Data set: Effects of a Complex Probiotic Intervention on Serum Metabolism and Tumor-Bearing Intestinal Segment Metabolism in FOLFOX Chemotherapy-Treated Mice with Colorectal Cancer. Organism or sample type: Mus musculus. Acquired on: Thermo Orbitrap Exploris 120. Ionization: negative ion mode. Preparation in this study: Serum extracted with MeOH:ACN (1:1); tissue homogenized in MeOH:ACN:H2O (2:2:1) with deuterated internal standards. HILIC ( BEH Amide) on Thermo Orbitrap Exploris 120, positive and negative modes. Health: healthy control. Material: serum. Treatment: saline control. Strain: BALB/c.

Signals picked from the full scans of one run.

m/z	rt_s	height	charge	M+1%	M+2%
527.048	55	5.3e5	-	-	-
121.999	55	4.5e5	-	-	-
753.996	55	3.0e5	-	-	-
618.953	55	2.3e5	3	59	-
114.935	55	1.8e5	-	-	-
631.056	55	1.8e5	-	-	-
375.077	55	1.7e5	-	-	-
324.064	55	1.6e5	-	-	-
194.045	55	1.6e5	-	-	-
765.507	55	1.5e5	-	-	-
794.586	55	1.5e5	-	-	-
263.967	55	1.3e5	-	-	-
905.012	55	1.3e5	-	-	-
389.031	55	1.1e5	-	-	-
761.524	55	1.1e5	-	-	-
1007.689	55	1.1e5	-	-	-
1064.587	55	1.1e5	-	-	-
111.007	55	9.7e4	-	-	-
151.947	55	9.1e4	-	-	-
106.066	55	8.5e4	-	-	-
982.620	56	1.8e6	1	60	31
669.018	56	1.4e6	1	28	20
617.270	56	1.1e6	1	32	12
533.976	56	6.7e5	1	18	19
285.963	56	6.5e5	-	-	-
873.064	56	6.3e5	1	27	-
889.038	56	5.5e5	-	-	-
980.602	56	4.6e5	1	43	-
1006.619	56	3.9e5	1	58	-
738.022	56	3.4e5	-	-	-
857.091	56	3.2e5	-	-	-
127.014	56	3.0e5	-	-	-
296.955	56	2.9e5	-	-	-
456.990	56	2.4e5	-	-	-
349.057	56	2.3e5	-	-	-
115.003	56	1.9e5	-	-	-
411.038	56	1.8e5	-	-	-
521.031	56	1.8e5	-	-	-
162.982	56	1.8e5	-	-	-
138.019	56	1.7e5	-	-	-
383.014	56	1.7e5	-	-	-
887.557	56	1.6e5	-	-	-
458.988	56	1.6e5	-	-	-
378.083	56	1.6e5	-	-	-
72.561	56	1.4e5	-	-	-
116.043	56	1.3e5	-	-	-
70.786	56	1.2e5	-	-	-
891.039	56	1.2e5	-	-	-
968.605	56	1.2e5	-	-	-
241.038	56	1.0e5	-	-	-
422.980	56	1.0e5	-	-	-
390.088	56	9.5e4	-	-	-
377.159	56	9.0e4	-	-	-
518.002	56	1.6e6	1	15	10
502.028	56	1.1e6	1	16	-
139.001	56	6.0e5	-	-	-
978.586	56	4.6e5	1	63	-
335.077	56	4.2e5	-	-	-
1009.704	56	3.3e5	1	67	-
287.961	56	3.0e5	-	-	-
377.051	56	2.8e5	-	-	-
440.059	56	2.7e5	-	-	-
558.996	56	2.6e5	-	-	-
1174.608	56	2.5e5	1	46	47
861.543	56	2.2e5	-	-	-
296.926	56	2.0e5	-	-	-
1002.589	56	2.0e5	-	-	-
974.015	56	1.8e5	-	-	-
171.051	56	1.8e5	-	-	-
331.247	56	1.6e5	-	-	-
238.064	56	1.6e5	-	-	-
931.595	56	1.6e5	-	-	-
863.561	56	1.6e5	-	-	-
334.081	56	1.5e5	-	-	-
192.050	56	1.5e5	-	-	-
128.046	56	1.4e5	-	-	-
233.154	56	1.4e5	-	-	-
540.002	56	1.4e5	-	-	-
515.027	56	1.4e5	-	-	-
838.972	56	1.3e5	-	-	-
166.013	56	1.3e5	-	-	-
668.034	56	1.3e5	-	-	-
722.047	56	1.2e5	-	-	-
769.969	56	1.1e5	-	-	-
1190.583	56	1.1e5	-	-	-
358.006	56	8.3e4	-	-	-
297.982	57	7.8e5	-	-	-
294.928	57	2.6e5	-	-	-
577.372	57	2.5e5	-	-	-
602.979	57	2.1e5	-	-	-
117.928	57	1.9e5	-	-	-
314.063	57	1.8e5	-	-	-
355.019	57	1.7e5	-	-	-
860.533	57	1.7e5	-	-	-
899.530	57	1.3e5	-	-	-
427.012	57	1.3e5	-	-	-
295.007	57	1.3e5	-	-	-
116.050	57	1.1e5	-	-	-
718.536	57	1.1e5	-	-	-
748.524	57	1.1e5	-	-	-
312.958	57	8.8e4	-	-	-
279.033	58	7.4e5	-	-	-
281.088	58	4.1e5	-	-	-
205.159	58	3.1e5	-	-	-
98.024	58	1.5e5	-	-	-
499.053	58	1.2e5	-	-	-
216.029	58	1.2e5	-	-	-
221.066	58	1.1e5	-	-	-
83.013	58	1.0e5	-	-	-
351.217	58	8.6e4	-	-	-
186.986	58	2.8e5	-	-	-
363.216	58	2.3e5	-	-	-
296.984	58	1.5e5	-	-	-
390.954	58	1.4e5	-	-	-
128.035	58	1.2e5	-	-	-
374.980	58	1.2e5	-	-	-
112.051	58	1.1e5	-	-	-
297.242	58	1.1e5	-	-	-
196.996	58	9.8e4	-	-	-
330.037	58	9.2e4	-	-	-
281.013	58	8.6e4	-	-	-
424.085	59	3.5e5	-	-	-
583.223	59	2.7e5	1	33	-
382.959	59	1.9e5	-	-	-
683.098	59	1.4e5	-	-	-
290.087	59	1.3e5	-	-	-
380.173	59	1.0e5	-	-	-
135.044	59	9.6e4	-	-	-
106.041	59	9.1e4	-	-	-
116.071	59	8.4e4	-	-	-
202.071	60	7.7e5	-	-	-
473.201	60	1.4e5	-	-	-
265.065	60	1.3e5	-	-	-
467.936	60	1.2e5	-	-	-
483.910	60	1.2e5	-	-	-
866.585	60	1.0e5	-	-	-
126.019	60	7.6e4	-	-	-
267.107	60	6.9e5	-	-	-
137.986	60	6.9e5	-	-	-
445.206	60	4.3e5	1	19	-
382.113	60	4.0e5	1	28	-
286.068	60	1.8e5	-	-	-
461.309	60	1.2e5	-	-	-
238.047	60	1.2e5	-	-	-
186.055	60	1.2e5	-	-	-
163.024	60	9.9e4	-	-	-
353.231	60	8.2e4	-	-	-
146.024	60	7.8e4	-	-	-
174.992	60	7.6e4	-	-	-
201.131	60	7.2e4	-	-	-
149.027	61	4.0e5	-	-	-
480.307	61	3.4e5	1	31	-
313.237	61	3.1e5	-	-	-
448.181	61	1.8e5	-	-	-
227.052	61	1.6e5	-	-	-
188.034	61	1.5e5	-	-	-
109.040	61	1.4e5	-	-	-
143.071	61	1.4e5	-	-	-
95.025	61	8.3e4	-	-	-
302.042	61	7.2e4	-	-	-
236.991	61	7.1e4	-	-	-
380.086	62	3.1e5	-	-	-
125.024	62	1.5e5	-	-	-
172.990	62	1.1e5	-	-	-
223.027	62	1.1e5	-	-	-
459.294	62	1.0e5	-	-	-
226.047	62	9.9e4	-	-	-
331.190	62	9.0e4	-	-	-
179.996	62	8.9e4	-	-	-
232.974	62	8.1e4	-	-	-
235.972	62	5.7e5	-	-	-
846.619	62	4.4e5	-	-	-
270.064	62	2.6e5	-	-	-
593.271	62	2.0e5	-	-	-
145.050	62	1.7e5	-	-	-
245.043	62	1.6e5	-	-	-
191.082	62	1.4e5	-	-	-
271.081	62	1.4e5	-	-	-
231.977	62	1.1e5	-	-	-
146.045	62	1.0e5	-	-	-
153.016	62	9.3e4	-	-	-
217.002	63	1.6e6	1	9	-
168.033	63	1.1e6	-	-	-
242.069	63	8.0e5	-	-	-
295.102	63	5.3e5	-	-	-
147.066	63	2.2e5	-	-	-
137.035	63	2.2e5	-	-	-
199.058	63	1.7e5	-	-	-
234.974	63	1.7e5	-	-	-
341.268	63	1.5e5	-	-	-
143.991	63	1.3e5	-	-	-
324.073	63	1.1e5	-	-	-
175.952	63	1.0e5	-	-	-
387.121	63	9.5e4	-	-	-
167.061	63	9.3e4	-	-	-
232.923	63	9.0e4	-	-	-
762.581	63	7.9e4	-	-	-
862.548	63	7.3e4	-	-	-
156.990	64	1.3e6	-	-	-
117.019	64	8.0e5	-	-	-
159.029	64	5.0e5	-	-	-
229.143	64	3.1e5	-	-	-
478.292	64	2.7e5	-	-	-
223.019	64	1.3e5	-	-	-
195.050	64	1.2e5	-	-	-
310.113	64	1.1e5	-	-	-
253.018	64	1.1e5	-	-	-
487.267	64	1.1e5	-	-	-
331.102	64	9.5e4	-	-	-
301.091	64	9.4e4	-	-	-
791.471	64	8.1e4	-	-	-
146.965	64	1.1e6	-	-	-
555.315	64	9.0e5	1	31	-
327.092	64	6.0e5	-	-	-
177.022	64	1.8e5	-	-	-
429.284	64	1.6e5	-	-	-
475.245	64	1.6e5	-	-	-
253.070	64	1.4e5	-	-	-
473.255	64	1.2e5	-	-	-
365.266	64	1.1e5	-	-	-
158.988	64	1.1e5	-	-	-
267.122	64	1.0e5	-	-	-
926.609	64	9.5e4	-	-	-
114.019	64	9.4e4	-	-	-
363.251	64	8.5e4	-	-	-
144.029	64	8.4e4	-	-	-
236.077	64	7.5e4	-	-	-
763.508	64	7.2e4	-	-	-
527.320	65	1.6e6	1	30	6
201.025	65	5.0e5	-	-	-
405.284	65	4.5e5	1	24	-
433.315	65	3.5e5	-	-	-
459.271	65	3.5e5	-	-	-
541.336	65	3.0e5	1	39	-
865.639	65	2.8e5	1	40	-
354.118	65	2.4e5	-	-	-
431.300	65	2.2e5	-	-	-
239.076	65	2.0e5	-	-	-
162.939	65	1.8e5	-	-	-
337.235	65	1.8e5	-	-	-
193.050	65	1.7e5	-	-	-
251.058	65	1.5e5	-	-	-
870.619	65	1.4e5	-	-	-
867.654	65	1.2e5	-	-	-
191.001	65	1.1e5	-	-	-
539.248	65	1.1e5	-	-	-
221.154	65	1.1e5	-	-	-
914.549	65	9.0e4	-	-	-
148.040	65	8.8e4	-	-	-
870.676	65	8.7e4	-	-	-
187.050	65	7.9e4	-	-	-
111.008	65	7.4e4	-	-	-
299.097	66	1.8e6	1	11	-
212.040	66	3.5e5	-	-	-
511.253	66	1.6e5	-	-	-
453.280	66	1.3e5	-	-	-
135.066	66	1.2e5	-	-	-
250.967	66	1.2e5	-	-	-
873.699	66	1.1e5	-	-	-
143.034	66	7.8e4	-	-	-
326.186	66	7.1e4	-	-	-
325.064	66	5.5e5	-	-	-
331.077	66	4.9e5	-	-	-
476.276	66	2.6e5	1	37	-
163.060	66	2.5e5	-	-	-
223.081	66	2.0e5	-	-	-
254.989	66	1.9e5	-	-	-
621.336	66	1.5e5	-	-	-
118.969	66	1.4e5	-	-	-
132.946	66	1.4e5	-	-	-
276.126	66	1.4e5	-	-	-
339.252	66	1.3e5	-	-	-
72.017	66	1.2e5	-	-	-
435.226	66	1.1e5	-	-	-
186.113	66	1.0e5	-	-	-
127.897	66	9.9e4	-	-	-
863.622	66	8.9e4	-	-	-
136.991	66	7.6e4	-	-	-
303.082	67	8.7e5	-	-	-
236.092	67	8.7e5	1	13	-
111.019	67	6.5e5	-	-	-
116.972	67	3.7e5	-	-	-
424.196	67	3.0e5	1	23	-
209.948	67	2.9e5	-	-	-
301.020	67	2.7e5	-	-	-
487.130	67	2.3e5	-	-	-
237.123	67	2.0e5	-	-	-
316.993	67	1.6e5	-	-	-
154.036	67	1.6e5	-	-	-
218.025	67	1.3e5	-	-	-
137.917	67	1.1e5	-	-	-
843.543	67	1.0e5	-	-	-
248.972	67	9.5e4	-	-	-
262.024	67	8.1e4	-	-	-
212.998	67	6.4e4	-	-	-
519.403	67	5.7e4	-	-	-
361.200	68	1.4e6	1	27	-
119.946	68	9.4e5	-	-	-
183.006	68	5.3e5	-	-	-
452.276	68	4.9e5	-	-	-
200.055	68	4.6e5	-	-	-
226.011	68	3.6e5	-	-	-
201.034	68	3.5e5	-	-	-
290.142	68	3.5e5	-	-	-
121.943	68	3.4e5	-	-	-
125.899	68	3.2e5	-	-	-
605.269	68	2.9e5	-	-	-
135.920	68	2.8e5	-	-	-
367.044	68	1.9e5	-	-	-
198.017	68	1.9e5	-	-	-
110.024	68	1.8e5	-	-	-
192.958	68	1.7e5	-	-	-
284.773	68	1.5e5	-	-	-
213.029	68	1.3e5	-	-	-
211.000	68	1.3e5	-	-	-
211.928	68	1.2e5	-	-	-
277.058	68	1.2e5	-	-	-
318.719	68	1.1e5	-	-	-
244.058	68	1.0e5	-	-	-
134.047	68	9.7e4	-	-	-
552.307	68	9.5e4	-	-	-
487.177	68	9.3e4	-	-	-
870.553	68	8.7e4	-	-	-
421.161	68	7.6e4	-	-	-
820.559	68	1.9e6	1	53	41
369.227	68	1.1e6	1	20	-
199.037	68	9.7e5	-	-	-
123.901	68	6.1e5	-	-	-
796.540	68	3.9e5	1	36	-
850.486	68	2.8e5	1	40	70
840.529	68	2.7e5	1	50	45
200.032	68	2.4e5	-	-	-
397.177	68	2.3e5	-	-	-
215.020	68	2.3e5	-	-	-
369.059	68	2.0e5	-	-	-
300.747	68	2.0e5	-	-	-
229.011	68	1.9e5	-	-	-
168.857	68	1.9e5	-	-	-
150.886	68	1.8e5	-	-	-
868.461	68	1.8e5	-	-	-
878.516	68	1.8e5	1	52	-
894.491	68	1.7e5	-	-	-
152.883	68	1.7e5	-	-	-
166.860	68	1.7e5	-	-	-
517.388	68	1.6e5	-	-	-
898.539	68	1.5e5	-	-	-
182.834	68	1.4e5	-	-	-
803.528	68	1.3e5	-	-	-
329.151	68	1.2e5	-	-	-
160.024	68	1.2e5	-	-	-
213.027	68	1.2e5	-	-	-
229.040	68	1.2e5	-	-	-
316.721	68	1.2e5	-	-	-
226.815	68	1.2e5	-	-	-
213.003	68	1.1e5	-	-	-
806.544	68	9.5e4	-	-	-
171.888	68	9.4e4	-	-	-
169.833	68	8.4e4	-	-	-
403.187	68	8.4e4	-	-	-
210.016	68	8.1e4	-	-	-
463.341	68	7.7e4	-	-	-
152.035	68	7.7e4	-	-	-
374.217	68	6.9e4	-	-	-
196.001	68	5.5e4	-	-	-
134.894	69	1.9e6	-	-	-
110.898	69	1.8e6	-	-	-
284.087	69	1.7e6	1	13	-
320.064	69	1.3e6	1	13	33
427.260	69	6.2e5	1	31	30
136.891	69	5.9e5	-	-	-
816.528	69	5.5e5	1	49	-
96.922	69	5.1e5	-	-	-
405.203	69	5.1e5	1	20	35
231.027	69	4.5e5	-	-	-
818.541	69	4.1e5	-	-	-
227.043	69	3.9e5	-	-	-
222.025	69	3.7e5	-	-	-
164.839	69	3.5e5	-	-	-
162.842	69	3.2e5	-	-	-
212.032	69	2.6e5	-	-	-
135.894	69	2.2e5	-	-	-
846.563	69	2.1e5	-	-	-
768.528	69	1.8e5	1	45	-
866.460	69	1.8e5	-	-	-
166.835	69	1.7e5	-	-	-
226.995	69	1.7e5	-	-	-
233.024	69	1.5e5	-	-	-
659.054	69	1.4e5	-	-	-
508.339	69	1.4e5	-	-	-
170.022	69	1.3e5	-	-	-
868.558	69	1.2e5	-	-	-
347.198	69	1.1e5	-	-	-
371.102	69	9.9e4	-	-	-
337.118	69	9.6e4	-	-	-
130.889	69	9.2e4	-	-	-
867.609	69	9.2e4	-	-	-
161.008	69	9.0e4	-	-	-
88.059	69	8.4e4	-	-	-
128.891	69	7.9e4	-	-	-
231.008	69	7.1e4	-	-	-
